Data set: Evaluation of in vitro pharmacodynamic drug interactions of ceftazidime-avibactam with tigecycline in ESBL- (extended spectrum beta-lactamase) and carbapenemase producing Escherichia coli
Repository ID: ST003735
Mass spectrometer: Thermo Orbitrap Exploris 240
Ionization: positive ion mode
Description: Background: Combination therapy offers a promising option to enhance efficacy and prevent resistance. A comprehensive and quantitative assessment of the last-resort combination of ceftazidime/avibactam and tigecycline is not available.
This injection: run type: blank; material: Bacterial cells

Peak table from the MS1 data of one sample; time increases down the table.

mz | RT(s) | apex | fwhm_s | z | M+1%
299.0614 | 43 | 2.3e5 | 10 | - | -
598.4881 | 43 | 2.3e5 | 6 | - | -
336.3106 | 43 | 2.2e5 | 8 | - | -
407.3365 | 43 | 2.2e5 | 6 | - | -
524.4518 | 43 | 2.1e5 | 8 | 1 | 28
820.5976 | 43 | 2.0e5 | 6 | 1 | 53
568.4777 | 43 | 2.0e5 | 7 | - | -
484.3841 | 43 | 1.9e5 | 7 | - | -
760.5766 | 43 | 1.9e5 | 6 | 1 | 41
514.3767 | 43 | 1.9e5 | 5 | - | -
281.0508 | 43 | 1.9e5 | 8 | - | -
480.4257 | 43 | 1.8e5 | 7 | - | -
466.4099 | 43 | 1.8e5 | 6 | 1 | 36
337.2007 | 43 | 1.7e5 | 8 | - | -
642.5144 | 43 | 1.6e5 | 7 | - | -
832.2390 | 43 | 1.5e5 | 9 | - | -
656.5301 | 43 | 1.5e5 | 8 | - | -
209.1535 | 43 | 1.5e5 | 8 | - | -
612.5040 | 43 | 1.4e5 | 8 | - | -
167.0552 | 43 | 1.3e5 | 5 | - | -
532.3541 | 43 | 1.2e5 | 7 | - | -
700.5552 | 43 | 1.1e5 | 7 | - | -
810.2773 | 43 | 1.0e5 | 10 | - | -
421.3523 | 43 | 1.0e5 | 6 | - | -
354.3363 | 43 | 1.0e5 | 10 | - | -
878.6396 | 43 | 9.5e4 | 4 | 1 | 76
198.1851 | 43 | 9.3e4 | 9 | - | -
834.2388 | 43 | 9.0e4 | 9 | 1 | 57
448.3379 | 43 | 8.9e4 | 5 | - | -
557.4124 | 43 | 8.7e4 | 4 | - | -
208.1694 | 43 | 8.3e4 | 7 | - | -
744.5824 | 43 | 8.3e4 | 7 | - | -
189.1120 | 43 | 7.9e4 | 6 | - | -
718.2251 | 43 | 7.3e4 | 8 | - | -
454.3738 | 43 | 7.1e4 | 4 | - | -
688.1610 | 43 | 7.1e4 | 6 | - | -
577.1256 | 43 | 6.5e4 | 6 | - | -
163.1479 | 43 | 6.5e4 | 7 | - | -
441.3298 | 43 | 6.3e4 | 6 | - | -
466.3733 | 43 | 5.7e4 | 5 | - | -
668.1759 | 43 | 5.4e4 | 8 | - | -
191.1793 | 44 | 2.8e5 | 5 | - | -
440.3579 | 44 | 2.7e5 | 5 | 1 | 29
396.3319 | 44 | 2.4e5 | 6 | - | -
528.4104 | 44 | 2.3e5 | 5 | - | -
500.3790 | 44 | 2.3e5 | 5 | - | -
554.4624 | 44 | 2.2e5 | 6 | - | -
228.4174 | 44 | 1.8e5 | 8 | - | -
616.4627 | 44 | 1.8e5 | 6 | - | -
391.3413 | 44 | 1.7e5 | 7 | - | -
336.3258 | 44 | 1.5e5 | 7 | - | -
694.4952 | 44 | 1.5e5 | 11 | 1 | 69
686.5400 | 44 | 1.3e5 | 6 | 1 | 51
352.3054 | 44 | 1.2e5 | 6 | - | -
335.2789 | 44 | 1.1e5 | 6 | - | -
722.5084 | 44 | 1.1e5 | 15 | - | -
804.6030 | 44 | 1.1e5 | 6 | - | -
429.3187 | 44 | 1.0e5 | 7 | - | -
347.3153 | 44 | 1.0e5 | 8 | - | -
364.3420 | 44 | 9.9e4 | 11 | - | -
173.1323 | 44 | 9.6e4 | 7 | - | -
359.0281 | 44 | 7.6e4 | 8 | - | -
741.1938 | 44 | 6.9e4 | 9 | - | -
788.6078 | 44 | 6.2e4 | 6 | - | -
175.1480 | 44 | 6.1e4 | 8 | - | -
78.2460 | 44 | 4.6e4 | 6 | - | -
684.2020 | 45 | 4.1e5 | 9 | 1 | 66
446.1192 | 45 | 3.8e5 | 9 | - | -
802.2745 | 45 | 2.9e5 | 9 | 1 | 38
593.1574 | 45 | 1.8e5 | 8 | - | -
297.2421 | 45 | 1.6e5 | 6 | - | -
382.2798 | 45 | 1.6e5 | 5 | - | -
78.0242 | 45 | 1.6e5 | 9 | - | -
760.1992 | 45 | 1.6e5 | 6 | - | -
426.3058 | 45 | 1.5e5 | 5 | - | -
642.2101 | 45 | 1.4e5 | 10 | - | -
701.4085 | 45 | 1.4e5 | 17 | 1 | 45
684.5610 | 45 | 1.2e5 | 9 | - | -
558.4208 | 45 | 1.2e5 | 6 | - | -
291.2527 | 45 | 1.1e5 | 6 | - | -
376.3055 | 45 | 1.1e5 | 5 | - | -
86.2485 | 45 | 1.0e5 | 8 | - | -
73.8290 | 45 | 8.9e4 | 7 | - | -
191.1429 | 45 | 8.7e4 | 6 | - | -
322.0775 | 45 | 8.5e4 | 9 | - | -
463.3423 | 45 | 7.9e4 | 7 | - | -
540.1581 | 45 | 7.3e4 | 6 | - | -
598.4519 | 45 | 6.8e4 | 6 | - | -
685.1851 | 45 | 6.2e4 | 6 | - | -
816.6393 | 45 | 6.1e4 | 6 | - | -
418.2431 | 45 | 6.1e4 | 5 | - | -
824.2563 | 45 | 5.9e4 | 7 | - | -
554.4258 | 45 | 5.9e4 | 6 | - | -
375.0948 | 45 | 5.3e4 | 6 | - | -
748.5406 | 45 | 5.1e4 | 5 | - | -
760.2641 | 46 | 3.6e5 | 7 | 1 | 29
759.2212 | 46 | 2.8e5 | 10 | - | -
332.2793 | 46 | 2.7e5 | 6 | - | -
552.4829 | 46 | 2.3e5 | 7 | 1 | 30
248.0587 | 46 | 2.3e5 | 9 | - | -
